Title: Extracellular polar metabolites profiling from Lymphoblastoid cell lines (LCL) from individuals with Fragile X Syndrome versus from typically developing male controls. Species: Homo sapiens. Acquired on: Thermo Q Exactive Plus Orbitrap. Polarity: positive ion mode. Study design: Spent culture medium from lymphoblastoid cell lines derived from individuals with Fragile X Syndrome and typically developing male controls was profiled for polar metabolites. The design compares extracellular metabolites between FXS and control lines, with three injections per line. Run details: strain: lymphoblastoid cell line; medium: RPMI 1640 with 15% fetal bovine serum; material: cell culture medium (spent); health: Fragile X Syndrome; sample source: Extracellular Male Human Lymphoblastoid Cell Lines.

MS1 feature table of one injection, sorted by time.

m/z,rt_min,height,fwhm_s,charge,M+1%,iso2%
120.093,6.51,3.7e4,9,-,-,-
209.103,6.51,3.6e4,10,-,-,-
140.143,6.51,3.4e4,13,-,-,-
174.149,6.51,3.4e4,13,-,-,-
313.066,6.54,1.2e5,10,-,-,-
156.077,6.54,8.8e4,46,-,-,-
231.076,6.54,7.3e4,14,-,-,-
405.189,6.54,7.0e4,9,-,-,-
182.084,6.54,6.5e4,43,-,-,-
178.035,6.54,5.7e4,19,-,-,-
255.025,6.54,5.5e4,12,-,-,-
190.050,6.54,5.1e4,14,-,-,-
319.109,6.54,4.3e4,7,-,-,-
186.087,6.54,4.2e4,9,-,-,-
156.113,6.54,4.1e4,32,-,-,-
144.113,6.54,3.5e4,17,-,-,-
122.081,6.56,3.5e5,86,-,-,-
162.050,6.56,2.9e5,10,-,-,-
159.113,6.56,1.6e5,26,-,-,-
198.123,6.56,1.2e5,19,-,-,-
222.109,6.56,1.1e5,13,-,-,-
112.100,6.56,9.3e4,16,-,-,-
158.081,6.56,8.1e4,19,-,-,-
75.056,6.56,7.8e4,55,-,-,-
217.154,6.56,7.3e4,10,-,-,-
113.112,6.56,6.5e4,22,-,-,-
293.080,6.56,6.4e4,7,-,-,-
298.161,6.56,5.9e4,7,-,-,-
169.072,6.56,5.5e4,13,-,-,-
88.079,6.56,5.2e4,7,-,-,-
216.196,6.56,5.0e4,36,-,-,-
304.175,6.56,4.9e4,7,-,-,-
159.121,6.56,3.4e4,16,-,-,-
256.059,6.59,1.8e5,14,-,-,-
118.083,6.59,1.4e5,10,-,-,-
140.126,6.59,1.2e5,46,-,-,-
291.085,6.59,1.2e5,13,-,-,-
315.062,6.59,8.2e4,9,-,-,-
150.112,6.59,6.2e4,19,-,-,-
116.962,6.59,5.1e4,39,-,-,-
257.056,6.59,4.3e4,7,-,-,-
226.107,6.61,6.8e4,22,-,-,-
187.108,6.61,5.9e4,29,-,-,-
180.102,6.61,5.3e4,43,-,-,-
179.126,6.63,9.1e4,52,-,-,-
258.054,6.63,7.7e4,13,-,-,-
99.100,6.63,5.6e4,40,-,-,-
758.219,6.63,4.4e4,13,-,-,-
155.081,6.66,1.7e5,13,-,-,-
138.066,6.66,1.2e5,46,-,-,-
531.350,6.66,1.1e5,45,-,-,-
114.105,6.66,8.3e4,45,-,-,-
172.097,6.66,7.0e4,23,-,-,-
150.102,6.66,6.9e4,42,-,-,-
136.112,6.66,6.6e4,13,-,-,-
191.092,6.66,6.2e4,10,-,-,-
220.133,6.66,5.8e4,9,-,-,-
127.098,6.66,5.5e4,27,-,-,-
193.108,6.66,4.1e4,25,-,-,-
136.075,6.68,3.6e5,4,-,-,-
416.372,6.68,2.5e5,63,-,-,-
198.087,6.68,1.6e5,9,-,-,-
145.097,6.68,1.3e5,14,-,-,-
138.055,6.68,1.1e5,9,-,-,-
156.149,6.68,1.1e5,71,-,-,-
279.093,6.68,7.5e4,42,-,-,-
151.086,6.68,7.4e4,45,-,-,-
215.139,6.68,7.0e4,14,-,-,-
105.111,6.68,6.8e4,20,-,-,-
81.058,6.68,5.5e4,42,-,-,-
237.196,6.68,5.5e4,32,-,-,-
138.128,6.68,3.9e4,17,-,-,-
95.086,6.71,5.4e4,32,-,-,-
575.129,6.73,2.8e5,13,-,-,-
126.128,6.73,1.4e5,50,-,-,-
141.983,6.73,1.1e5,46,-,-,-
171.138,6.73,1.0e5,35,-,-,-
310.176,6.73,9.5e4,14,-,-,-
297.079,6.73,9.4e4,10,-,-,-
252.144,6.73,6.2e4,42,-,-,-
70.064,6.78,3.0e5,11,-,-,-
244.097,6.78,2.6e5,32,-,-,-
254.043,6.78,2.0e5,16,-,-,-
402.116,6.78,1.4e5,11,-,-,-
309.035,6.80,4.0e5,14,-,-,-
89.079,6.80,3.6e5,311,-,-,-
146.117,6.80,1.9e5,19,-,-,-
311.030,6.80,1.5e5,16,-,-,-
294.129,6.80,1.3e5,13,-,-,-
157.994,6.80,9.8e4,11,-,-,-
337.178,6.83,3.8e5,20,-,-,-
71.063,6.83,2.8e5,14,-,-,-
152.082,6.83,2.6e5,16,-,-,-
185.103,6.83,1.7e5,13,-,-,-
434.176,6.83,1.7e5,14,-,-,-
169.017,6.83,1.6e5,19,-,-,-
220.093,6.83,1.5e5,16,-,-,-
600.351,6.83,1.4e5,13,-,-,-
137.107,6.83,1.3e5,71,-,-,-
182.092,6.83,1.2e5,23,-,-,-
